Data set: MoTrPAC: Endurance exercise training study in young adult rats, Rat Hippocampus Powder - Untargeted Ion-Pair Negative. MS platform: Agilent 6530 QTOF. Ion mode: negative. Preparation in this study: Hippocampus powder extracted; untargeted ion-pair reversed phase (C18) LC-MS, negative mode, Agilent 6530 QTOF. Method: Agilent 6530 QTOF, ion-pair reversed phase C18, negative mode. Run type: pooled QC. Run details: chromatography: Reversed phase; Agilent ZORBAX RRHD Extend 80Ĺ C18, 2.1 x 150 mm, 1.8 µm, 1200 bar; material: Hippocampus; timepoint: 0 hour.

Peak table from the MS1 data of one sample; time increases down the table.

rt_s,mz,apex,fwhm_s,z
799,817.038,1.9e3,5,-
799,597.030,1.6e3,33,-
799,627.036,1.6e3,16,-
799,591.026,1.5e3,24,-
799,861.043,1.4e3,22,-
799,792.050,1.3e3,10,-
799,937.055,1.3e3,23,-
799,672.043,1.2e3,25,-
799,945.061,1.2e3,7,-
799,720.037,1.2e3,12,-
799,696.037,1.2e3,15,-
799,399.322,9.7e2,60,-
799,961.049,9.4e2,26,-
799,794.045,9.2e2,13,-
799,471.260,7.9e2,11,-
799,892.040,6.9e2,10,-
800,855.038,1.7e3,6,-
800,883.042,1.7e3,11,-
800,569.030,1.5e3,19,-
800,611.038,1.5e3,13,-
800,911.051,1.5e3,39,-
800,579.024,1.4e3,28,-
800,668.033,1.2e3,6,-
800,806.044,1.1e3,6,-
800,977.058,1.1e3,40,-
800,734.056,1.0e3,7,-
800,584.036,8.8e2,12,-
800,957.072,8.5e2,9,-
801,613.031,2.2e3,29,1
801,619.032,2.1e3,8,-
801,683.041,2.1e3,15,-
801,655.035,2.1e3,22,-
801,693.040,2.1e3,30,-
801,657.036,2.1e3,8,-
801,699.051,1.8e3,7,-
801,767.049,1.8e3,20,-
801,621.029,1.7e3,6,-
801,913.052,1.5e3,9,-
801,511.022,1.5e3,27,-
801,903.054,1.5e3,20,-
801,646.029,1.4e3,17,-
801,567.023,1.3e3,31,-
801,874.038,7.2e2,14,-
802,595.032,2.2e3,11,-
802,635.033,1.8e3,18,-
802,881.043,1.6e3,23,-
802,655.042,1.6e3,8,-
802,834.045,1.5e3,12,-
802,726.053,1.3e3,6,-
802,563.030,1.3e3,28,-
802,571.037,1.2e3,27,-
802,889.054,1.2e3,17,-
802,921.044,1.2e3,12,-
802,846.049,1.2e3,18,-
802,654.040,1.1e3,10,-
802,973.073,1.1e3,19,-
802,664.080,9.1e2,7,-
802,848.055,9.1e2,10,-
803,763.044,2.3e3,19,-
803,701.042,2.2e3,11,-
803,717.045,2.2e3,36,-
803,661.031,2.1e3,23,-
803,639.031,1.9e3,11,-
803,915.045,1.3e3,22,-
803,555.023,1.3e3,38,-
803,656.052,1.2e3,27,-
803,790.048,1.2e3,7,-
803,820.055,9.9e2,5,-
803,830.046,9.8e2,7,-
803,989.055,8.5e2,7,-
803,527.023,8.3e2,10,-
804,757.042,2.4e3,42,-
804,601.027,2.3e3,15,1
804,709.037,2.2e3,31,-
804,458.239,2.2e3,8,-
804,327.196,2.0e3,66,-
804,835.045,1.9e3,13,-
804,112.986,1.8e3,57,-
804,690.045,1.7e3,37,-
804,907.063,1.6e3,35,-
804,609.035,1.4e3,12,-
804,555.010,1.4e3,16,-
804,670.034,1.4e3,13,-
804,736.051,1.4e3,4,-
804,605.024,1.4e3,9,-
804,810.043,1.4e3,5,-
804,915.061,1.4e3,28,-
804,561.023,1.3e3,29,-
804,630.026,1.3e3,6,-
804,786.043,1.3e3,9,-
804,929.038,1.3e3,27,-
804,658.045,1.2e3,30,-
804,589.024,1.2e3,7,-
804,666.034,1.1e3,21,-
804,537.342,1.1e3,8,-
804,876.054,1.1e3,11,-
804,535.019,1.1e3,40,-
804,828.046,9.9e2,5,-
804,812.046,9.9e2,6,-
805,739.050,2.2e3,8,-
805,619.022,2.2e3,18,-
805,685.031,2.2e3,9,-
805,783.057,1.9e3,5,-
805,673.035,1.8e3,18,-
805,780.058,1.7e3,12,-
805,641.038,1.7e3,15,-
805,599.017,1.5e3,8,-
805,449.151,1.3e3,5,-
805,742.039,1.3e3,14,-
805,923.064,1.3e3,18,-
805,778.034,1.3e3,6,-
805,985.034,1.2e3,15,-
805,577.029,1.2e3,14,-
805,652.031,1.2e3,8,-
805,700.048,1.2e3,27,-
805,933.050,1.2e3,23,-
805,545.023,1.1e3,17,-
805,698.045,1.1e3,25,-
805,838.047,1.1e3,6,-
805,541.018,9.8e2,20,-
805,620.034,9.5e2,14,-
805,880.069,9.0e2,9,-
806,599.262,2.6e3,8,-
806,777.040,2.4e3,14,-
806,633.034,2.2e3,35,-
806,725.049,2.1e3,10,-
806,661.041,2.1e3,12,-
806,679.041,2.0e3,20,-
806,839.051,2.0e3,7,-
806,728.041,1.7e3,30,-
806,756.055,1.5e3,14,-
806,921.058,1.5e3,15,-
806,682.036,1.4e3,24,-
806,676.045,1.4e3,23,-
806,929.074,1.4e3,17,-
806,636.019,1.3e3,12,-
806,694.037,1.3e3,12,-
806,143.992,1.3e3,8,-
806,917.053,1.3e3,20,-
806,712.060,1.2e3,12,-
806,830.064,1.2e3,12,-
806,692.053,1.1e3,18,-
806,959.091,8.6e2,6,-
806,585.332,8.5e2,5,-
806,553.018,8.3e2,12,-
806,1005.061,7.6e2,6,-
807,753.047,2.5e3,44,-
807,725.039,2.4e3,46,-
807,231.944,2.3e3,16,-
807,587.021,2.0e3,24,1
807,857.054,2.0e3,33,-
807,643.039,1.9e3,29,-
807,593.022,1.7e3,30,-
807,895.059,1.7e3,51,-
807,634.037,1.7e3,22,-
807,885.055,1.7e3,17,1
807,901.050,1.6e3,26,1
807,889.063,1.5e3,7,-
807,472.004,1.5e3,76,-
807,772.049,1.4e3,19,-
807,935.059,1.4e3,11,-
807,694.050,1.4e3,17,-
807,714.038,1.3e3,15,-
807,684.240,1.2e3,6,-
807,585.026,1.2e3,14,-
807,600.023,1.0e3,6,-
807,549.022,9.0e2,8,-
807,402.297,8.4e2,24,-
808,797.046,2.5e3,35,-
808,751.043,2.3e3,25,-
808,683.035,2.3e3,24,1
808,743.045,2.2e3,29,-
808,649.034,1.6e3,16,-
808,941.073,1.5e3,8,-
808,716.048,1.4e3,6,-
808,704.048,1.4e3,17,-
808,732.053,1.3e3,7,-
808,943.066,1.3e3,5,-
808,644.034,1.3e3,22,-
808,971.055,1.1e3,13,-
808,945.074,1.0e3,7,-
808,636.092,6.8e2,7,-
809,316.921,2.6e3,47,-
809,669.029,2.4e3,57,-
809,665.036,2.3e3,32,-
809,697.039,2.3e3,33,-
809,651.036,2.3e3,21,-
809,615.030,2.0e3,37,-
809,671.035,1.7e3,12,-
809,629.044,1.7e3,4,-
809,611.037,1.6e3,5,-
809,100.934,1.4e3,14,-
809,617.029,1.3e3,14,-
809,627.027,1.2e3,5,-
809,828.058,1.1e3,5,-
809,706.035,1.1e3,15,-
809,513.994,1.1e3,43,-
809,654.050,1.0e3,6,-
809,610.042,1.0e3,22,-
809,539.021,8.1e2,12,-
